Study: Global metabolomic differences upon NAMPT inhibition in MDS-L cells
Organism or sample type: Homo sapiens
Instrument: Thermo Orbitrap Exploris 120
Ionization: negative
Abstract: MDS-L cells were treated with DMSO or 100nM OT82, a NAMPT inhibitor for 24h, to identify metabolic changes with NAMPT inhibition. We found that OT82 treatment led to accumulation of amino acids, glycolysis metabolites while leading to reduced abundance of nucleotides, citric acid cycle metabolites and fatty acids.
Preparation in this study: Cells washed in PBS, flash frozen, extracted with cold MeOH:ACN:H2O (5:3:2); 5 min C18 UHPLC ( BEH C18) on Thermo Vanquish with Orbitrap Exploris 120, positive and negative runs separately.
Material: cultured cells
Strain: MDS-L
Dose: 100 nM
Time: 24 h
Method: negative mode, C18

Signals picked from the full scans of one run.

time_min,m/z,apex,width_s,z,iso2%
2.60,678.297,2.1e5,1,-,-
2.60,611.384,1.7e5,42,-,-
2.60,171.832,4.3e4,5,-,-
2.60,95.025,3.4e4,3,-,-
2.60,240.081,3.2e4,3,-,-
2.60,96.020,3.1e4,3,-,-
2.60,516.391,1.4e5,4,-,-
2.60,615.360,1.2e5,18,-,-
2.60,417.211,4.6e4,9,-,-
2.60,251.202,4.5e4,2,-,-
2.60,565.245,3.5e4,2,-,-
2.60,301.093,3.4e4,2,-,-
2.60,542.301,3.4e4,2,-,-
2.60,513.365,3.4e4,5,-,-
2.60,442.266,3.2e4,2,-,-
2.60,160.911,2.8e4,2,-,-
2.60,284.268,1.1e5,6,-,-
2.60,657.529,7.2e4,1,-,-
2.60,279.164,4.4e4,9,-,-
2.60,647.306,3.5e4,6,-,-
2.61,171.103,3.3e5,2,1,-
2.61,99.926,2.3e5,20,-,-
2.61,679.547,3.9e4,12,-,-
2.61,121.016,2.8e4,3,-,-
2.61,255.197,2.8e4,3,-,-
2.61,212.979,6.1e4,13,-,-
2.61,217.108,5.9e4,7,-,-
2.61,329.161,4.1e4,2,-,-
2.61,911.566,3.9e4,5,-,-
2.61,369.268,3.8e4,5,-,-
2.61,74.025,3.3e4,3,-,-
2.62,747.391,3.7e4,1,-,-
2.62,206.960,3.4e4,5,-,-
2.62,445.336,3.2e4,9,-,-
2.62,136.863,2.9e5,9,-,-
2.62,121.944,4.8e4,4,-,-
2.62,227.074,3.3e4,4,-,-
2.62,242.176,3.2e4,3,-,-
2.62,122.025,3.1e4,3,-,-
2.63,285.244,1.8e5,3,1,-
2.63,239.202,1.4e5,3,1,-
2.63,156.912,8.6e4,10,-,-
2.63,199.061,7.5e4,12,-,-
2.63,569.497,5.6e4,3,-,-
2.63,393.313,4.5e4,14,-,-
2.63,392.284,4.3e4,19,-,-
2.63,616.356,4.2e4,4,-,-
2.63,115.921,4.2e4,11,-,-
2.63,117.020,3.8e4,5,-,-
2.63,451.325,3.3e4,2,-,-
2.63,116.893,3.1e4,2,-,-
2.63,455.277,2.8e4,3,-,-
2.63,110.976,1.1e5,25,-,-
2.63,168.034,5.1e4,30,-,-
2.63,269.212,4.2e4,25,-,-
2.63,128.933,4.1e4,4,-,-
2.63,138.020,3.9e4,3,-,-
2.64,398.230,2.7e4,3,-,-
2.64,241.996,6.4e4,3,-,-
2.64,343.267,4.3e4,6,-,-
2.64,241.217,2.1e5,2,-,-
2.64,285.134,4.3e4,4,-,-
2.64,155.071,4.1e4,33,-,-
2.64,211.134,3.3e4,4,-,-
2.65,147.019,5.3e4,7,-,-
2.65,311.981,4.4e4,21,-,-
2.65,143.108,4.2e4,11,-,-
2.65,345.155,4.0e4,10,-,-
2.65,185.045,4.0e4,2,-,-
2.65,75.009,3.6e4,8,-,-
2.65,671.350,3.4e4,6,-,-
2.65,116.947,3.3e4,3,-,-
2.65,315.109,3.2e4,6,-,-
2.65,211.061,3.1e4,4,-,-
2.65,161.914,3.6e5,27,-,-
2.65,103.040,2.0e5,25,-,-
2.65,113.989,7.3e4,7,-,-
2.65,85.004,5.8e4,8,-,-
2.65,102.957,4.6e4,11,-,-
2.65,129.976,4.2e4,7,-,-
2.65,96.009,4.0e4,8,-,-
2.65,246.106,3.2e4,4,-,-
2.65,275.114,2.9e4,14,-,-
2.66,126.936,5.9e4,4,-,-
2.66,69.009,4.8e4,19,-,-
2.66,122.024,3.5e4,6,-,-
2.66,66.018,4.6e4,4,-,-
2.66,479.356,4.6e4,5,-,-
2.66,257.847,3.3e4,2,-,-
2.66,353.306,3.2e4,1,-,-
2.67,247.082,4.4e4,3,-,-
2.67,257.067,4.3e4,5,-,-
2.67,183.066,3.9e4,4,-,-
2.67,571.326,3.6e4,3,-,-
2.67,366.222,3.3e4,2,-,-
2.67,181.018,2.9e4,4,-,-
2.67,129.019,1.2e5,52,-,-
2.67,343.171,4.5e4,4,-,-
2.67,137.024,4.1e4,11,-,-
2.67,287.150,3.7e4,3,-,-
2.67,233.103,3.6e4,4,-,-
2.67,103.957,3.5e4,4,-,-
2.67,241.145,3.1e4,4,-,-
2.67,655.456,3.1e4,2,-,-
2.67,597.350,2.7e4,2,-,-
2.68,166.023,4.3e4,4,-,-
2.68,317.161,4.0e4,10,-,-
2.68,731.436,3.2e4,7,-,-
2.68,215.051,3.2e4,2,-,-
2.68,139.007,2.7e4,2,-,-
2.68,443.259,7.9e4,4,-,-
2.68,140.986,7.3e4,6,-,-
2.68,180.957,3.8e4,11,-,-
2.68,489.269,3.7e4,6,-,-
2.68,155.035,3.7e4,5,-,-
2.69,590.338,7.7e4,2,-,-
2.69,527.199,4.9e4,4,-,-
2.69,285.207,4.1e4,4,-,-
2.69,78.959,3.0e4,3,-,-
2.69,315.181,2.7e4,6,-,-
2.69,513.355,4.3e4,3,-,-
2.69,116.893,3.1e4,3,-,-
2.69,117.020,2.8e4,4,-,-
2.69,101.061,2.7e4,7,-,-
2.69,116.964,2.9e4,4,-,-
2.70,701.594,2.2e5,4,1,13
2.70,635.475,1.4e5,2,1,-
2.70,169.051,4.1e4,6,-,-
2.70,243.160,3.4e4,3,-,-
2.70,309.205,3.2e5,2,1,-
2.70,323.190,1.5e5,2,-,-
2.70,633.529,5.7e4,2,-,-
2.70,680.478,5.2e4,3,-,-
2.70,285.160,4.7e4,2,-,-
2.70,542.301,3.5e4,6,-,-
2.70,225.113,3.0e4,6,-,-
2.70,761.560,2.6e4,2,-,-
2.71,115.004,5.6e4,14,-,-
2.71,83.025,3.3e5,1,-,-
2.71,590.268,3.3e4,2,-,-
2.71,445.247,2.5e4,3,-,-
2.72,429.108,1.2e5,2,-,-
2.72,299.259,9.2e4,2,-,-
2.72,430.108,6.2e4,2,-,-
2.72,157.872,4.9e4,10,-,-
2.72,128.933,4.6e4,4,-,-
2.72,779.571,4.3e4,3,-,-
2.72,171.832,3.9e4,12,-,-
2.72,659.544,3.8e4,2,-,-
2.72,819.595,4.7e4,6,-,-
2.72,141.924,4.3e4,2,-,-
2.72,73.030,4.0e4,5,-,-
2.72,465.084,3.8e4,2,-,-
2.72,206.960,3.1e4,4,-,-
2.72,220.968,2.7e4,2,-,-
2.73,189.040,1.2e5,4,-,-
2.73,259.082,9.5e4,3,-,-
2.73,248.973,5.6e4,18,-,-
2.73,618.485,4.9e4,12,-,-
2.73,80.002,4.7e4,21,-,-
2.73,671.298,4.6e4,6,-,-
2.73,647.307,4.0e4,2,-,-
2.73,237.099,3.5e4,14,-,-
2.73,712.486,3.3e4,3,-,-
2.73,210.044,3.1e4,4,-,-
2.73,130.957,3.0e4,2,-,-
2.73,341.270,8.0e4,2,-,-
2.73,169.087,3.9e4,3,-,-
2.73,395.293,3.4e4,16,-,-
2.73,211.060,3.4e4,2,-,-
2.73,117.020,2.5e4,3,-,-
2.73,720.497,3.2e4,10,-,-
2.73,162.866,2.9e4,9,-,-
2.73,255.124,2.6e4,2,-,-
2.74,185.045,5.2e4,5,-,-
2.74,129.976,4.3e4,2,-,-
2.74,137.987,4.1e4,14,-,-
2.74,121.944,4.0e4,7,-,-
2.74,155.035,3.9e4,2,-,-
2.74,495.318,3.6e4,5,-,-
2.74,269.249,3.3e4,12,-,-
2.74,99.045,5.1e4,10,-,-
2.74,229.145,4.1e4,9,-,-
2.74,74.025,3.7e4,4,-,-
2.74,285.134,3.6e4,2,-,-
2.74,515.282,3.1e4,11,-,-
2.74,227.056,2.9e4,4,-,-
2.74,616.356,2.8e4,2,-,-
2.75,297.244,1.2e5,2,-,-
2.75,429.213,8.6e4,7,-,-
2.75,536.406,6.2e4,4,-,-
2.75,727.610,5.1e4,4,1,-
2.75,378.294,5.0e4,12,-,-
2.75,301.217,4.3e4,2,-,-
2.75,241.996,4.1e4,9,-,-
2.75,315.109,4.0e4,7,-,-
2.75,211.061,4.0e4,4,-,-
2.75,397.333,3.1e4,4,-,-
2.75,335.221,8.9e4,4,-,-
2.75,836.538,6.9e4,6,-,-
